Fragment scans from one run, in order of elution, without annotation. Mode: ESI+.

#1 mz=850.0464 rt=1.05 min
strong (25-100%): 807.9946 | medium (5-25%): 299.9369	471.9590	543.9531	563.9761	564.9922	583.9711	655.9803	675.9765	676.9800	809.0120	809.9910 | weak (0-5%): 411.9393	508.0479

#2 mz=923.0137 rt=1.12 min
strong (25-100%): 565.9631	677.9744	789.9860	923.0087 | medium (5-25%): 247.9327	250.9127	299.9276	319.9323	321.9282	339.9375	341.9350	342.9175	413.9370	431.9427	433.9412	451.9494	453.9456	454.9436	543.9567	545.9534	563.9620	566.9509	655.9719	657.9667	675.9730	678.9749	790.9891	807.9990

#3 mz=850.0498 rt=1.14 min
strong (25-100%): 807.9970 | medium (5-25%): 319.9316	320.9177	471.9544	543.9600	563.9552	675.9741	808.9860 | weak (0-5%): 349.9726	583.9650	655.9554	809.9943

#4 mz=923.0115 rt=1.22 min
strong (25-100%): 565.9594	677.9745	789.9861	923.0094 | medium (5-25%): 247.9327	250.9091	319.9343	321.9281	339.9427	341.9315	342.9237	411.9442	431.9448	433.9386	451.9518	453.9476	454.9394	543.9557	545.9494	563.9606	566.9525	657.9662	675.9777	678.9713	790.9937	807.9969 | weak (0-5%): 320.9199	655.9659

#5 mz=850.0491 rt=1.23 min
strong (25-100%): 807.9943 | medium (5-25%): 299.9257	359.9415	471.9630	523.9531	543.9672	563.9589	564.9474	583.9627	655.9713	675.9785	808.9994 | weak (0-5%): 235.9682	238.9643	256.9637	451.9872	544.9578	556.0886

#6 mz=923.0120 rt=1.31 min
strong (25-100%): 565.9611	677.9775	789.9881	923.0112 | medium (5-25%): 247.9332	250.9154	299.9257	319.9281	321.9305	339.9420	341.9379	342.9208	411.9415	431.9504	433.9391	451.9435	453.9469	454.9337	543.9610	545.9529	563.9625	566.9572	655.9702	657.9625	675.9780	678.9683	790.9889 | weak (0-5%): 229.9229

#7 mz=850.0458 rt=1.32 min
strong (25-100%): 808.0001	808.9936 | medium (5-25%): 248.9114	359.9442	523.9695	543.9468	563.9687	655.9645	675.9741	676.9742 | weak (0-5%): 247.9254	295.9276	299.9198	339.9338	368.9707	451.9439	543.0433	590.4100

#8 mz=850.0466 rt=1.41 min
strong (25-100%): 807.9974 | medium (5-25%): 451.9513	563.9664	655.9767	675.9797	808.9959 | weak (0-5%): 288.0094	319.9283	503.9483	635.9581

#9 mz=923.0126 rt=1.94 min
strong (25-100%): 565.9597	677.9764	789.9863	923.0101 | medium (5-25%): 250.9108	256.9672	299.9321	319.9341	321.9280	339.9362	341.9393	342.9243	431.9491	433.9438	451.9476	453.9467	454.9356	523.9590	543.9550	545.9514	563.9619	566.9535	655.9633	657.9617	675.9761	678.9722	769.9832	790.9942

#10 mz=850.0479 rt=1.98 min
strong (25-100%): 807.9974 | medium (5-25%): 543.9495	563.9554	655.9742	675.9839	808.9933 | weak (0-5%): 695.9959	810.0231

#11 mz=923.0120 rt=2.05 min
strong (25-100%): 321.9302	565.9600	677.9741	789.9879	923.0085 | medium (5-25%): 247.9365	250.9150	299.9297	319.9329	339.9427	341.9362	342.9232	431.9435	433.9382	451.9450	453.9473	454.9362	543.9564	545.9564	563.9626	566.9531	657.9719	675.9649	678.9719	790.9946 | weak (0-5%): 413.9293	769.9750	808.0057

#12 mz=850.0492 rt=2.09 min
strong (25-100%): 807.9991 | medium (5-25%): 319.9420	359.9500	451.9493	501.0038	543.9603	563.9627	675.9788	693.9866	809.0011 | weak (0-5%): 328.9639	676.9760

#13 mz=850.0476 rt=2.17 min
strong (25-100%): 807.9940	808.9961 | medium (5-25%): 543.9451	563.9582	675.9661	676.9752	809.9959 | weak (0-5%): 388.9831	451.9446	523.9617	531.7531	655.9540	840.2169

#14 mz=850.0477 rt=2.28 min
strong (25-100%): 675.9752	808.0007	809.0025 | medium (5-25%): 236.9585	319.9280	543.9554	563.9691	594.2267	655.9671	684.6813 | weak (0-5%): 228.1902	451.9340

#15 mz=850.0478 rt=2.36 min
strong (25-100%): 807.9999 | medium (5-25%): 299.9227	337.9399	348.9616	431.9529	451.9501	467.7196	516.7951	523.9542	543.9562	563.9647	635.9567	640.0334	675.9843	809.0054 | weak (0-5%): 655.9585

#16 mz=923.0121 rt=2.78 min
strong (25-100%): 321.9294	565.9632	677.9770	789.9878	923.0133 | medium (5-25%): 247.9310	250.9153	319.9323	320.9100	339.9401	341.9328	342.9218	413.9348	431.9472	433.9392	453.9471	454.9330	472.9409	543.9588	545.9540	563.9620	566.9520	655.9761	657.9693	675.9801	678.9684	769.9775	790.9911

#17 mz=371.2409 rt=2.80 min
strong (25-100%): 371.2388 | medium (5-25%): 198.9651	205.1299	263.2208	299.9114	303.8877	329.1932	341.2502

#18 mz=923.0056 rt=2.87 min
strong (25-100%): 321.9292	565.9608	677.9720	789.9872	923.0146 | medium (5-25%): 248.9205	250.9119	319.9347	341.9336	431.9442	433.9395	451.9489	453.9487	454.9294	543.9561	545.9518	563.9671	566.9470	657.9683	675.9774	678.9678	790.9913 | weak (0-5%): 229.9247	256.9668	339.9393	342.9149	350.9758	655.9777

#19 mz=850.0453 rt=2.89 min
strong (25-100%): 808.0029 | medium (5-25%): 319.9384	374.9477	451.9477	470.9106	471.9763	507.7643	523.9504	543.9500	563.9662	635.9881	655.9743	675.9737	676.9711	809.0073	809.9980 | weak (0-5%): 299.9294	328.9649	583.9606

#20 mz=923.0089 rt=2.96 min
strong (25-100%): 565.9624	677.9747	789.9881	923.0105 | medium (5-25%): 229.9245	250.9110	299.9286	319.9340	321.9283	341.9362	342.9212	411.9351	431.9478	433.9439	451.9561	453.9469	454.9428	543.9604	545.9543	563.9713	566.9484	655.9739	657.9765	675.9711	678.9742	769.9832	790.9863	807.9892

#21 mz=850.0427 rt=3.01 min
strong (25-100%): 437.1944	675.9786	808.0020	808.9994 | medium (5-25%): 319.9371	359.9546	431.9396	438.1980	563.9685	614.3325	655.9710	695.9839	754.4463	809.9892 | weak (0-5%): 429.9627	583.9619

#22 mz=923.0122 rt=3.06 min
strong (25-100%): 565.9592	677.9758	789.9872	923.0110 | medium (5-25%): 247.9310	250.9095	299.9266	319.9366	321.9276	339.9448	341.9316	411.9415	431.9421	433.9360	451.9573	453.9449	454.9379	543.9535	545.9498	563.9672	566.9478	657.9648	675.9896	678.9676	790.9910 | weak (0-5%): 229.9173	238.9621	523.9438

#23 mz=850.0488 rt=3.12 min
strong (25-100%): 808.0011	808.9894 | medium (5-25%): 155.0004	245.9358	359.9415	431.9474	437.1914	438.1987	451.9532	474.8916	543.9518	563.9590	635.9597	655.9564	675.9776	693.9678 | weak (0-5%): 564.9734	565.9519	583.9475	695.9828

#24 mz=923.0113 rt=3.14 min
strong (25-100%): 565.9582	677.9777	789.9869	923.0114 | medium (5-25%): 247.9329	250.9095	321.9284	329.9828	341.9433	431.9483	433.9399	451.9563	453.9495	454.9409	523.9535	543.9568	545.9538	563.9678	566.9473	655.9743	657.9669	678.9783	790.9890	807.9935 | weak (0-5%): 319.9382	339.9354	359.9341	675.9742

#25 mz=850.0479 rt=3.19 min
strong (25-100%): 675.9825	808.0016 | medium (5-25%): 261.0529	317.1463	320.9160	335.1514	336.1506	353.1599	357.9850	411.9323	437.1907	451.9392	492.1834	526.5485	543.9856	563.9547	622.7651	696.0074	808.9932 | weak (0-5%): 655.9946	656.9880	810.0182

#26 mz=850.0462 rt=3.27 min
strong (25-100%): 808.0013	808.9951 | medium (5-25%): 246.9265	276.9748	328.9648	359.9393	375.9533	411.9262	431.9471	543.9530	563.9493	635.9543	656.9516	675.9766	693.9825	809.9885 | weak (0-5%): 348.9674	368.9783	656.0231

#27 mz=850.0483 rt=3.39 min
strong (25-100%): 808.0040 | medium (5-25%): 254.9745	543.9522	563.9526	564.9421	592.0073	655.9625	675.9778	676.9673	695.9864	698.3100	809.0153	815.0225

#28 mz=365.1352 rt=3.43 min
strong (25-100%): 365.1338 | medium (5-25%): 225.1006	243.0990	253.1242	257.1007	293.8595	345.2520	362.2389	362.3369	363.2432

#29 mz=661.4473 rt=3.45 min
strong (25-100%): 661.4492 | medium (5-25%): 234.1805	365.1317	491.2797	619.3943	659.4309 | weak (0-5%): 392.8415

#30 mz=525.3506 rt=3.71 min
strong (25-100%): 525.3505 | weak (0-5%): 252.1390	274.1433	293.1674	324.8846	325.2137	335.1863	367.2410	373.1348	407.8156	442.2757	470.1067	519.6818	522.3502	522.5985	522.8746	523.2394	523.5941

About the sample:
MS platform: micrOTOF-Q II
Preparation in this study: Swabs soaked in ethyl acetate used to sample plant surfaces and soil; extracts analysed by LC-MS on a micrOTOF-Q II.
Sample: run type: standard; dose: 1 uM; material: standard mix in methanol
Title: Tomato Plant 3D Swabs with controls
Repository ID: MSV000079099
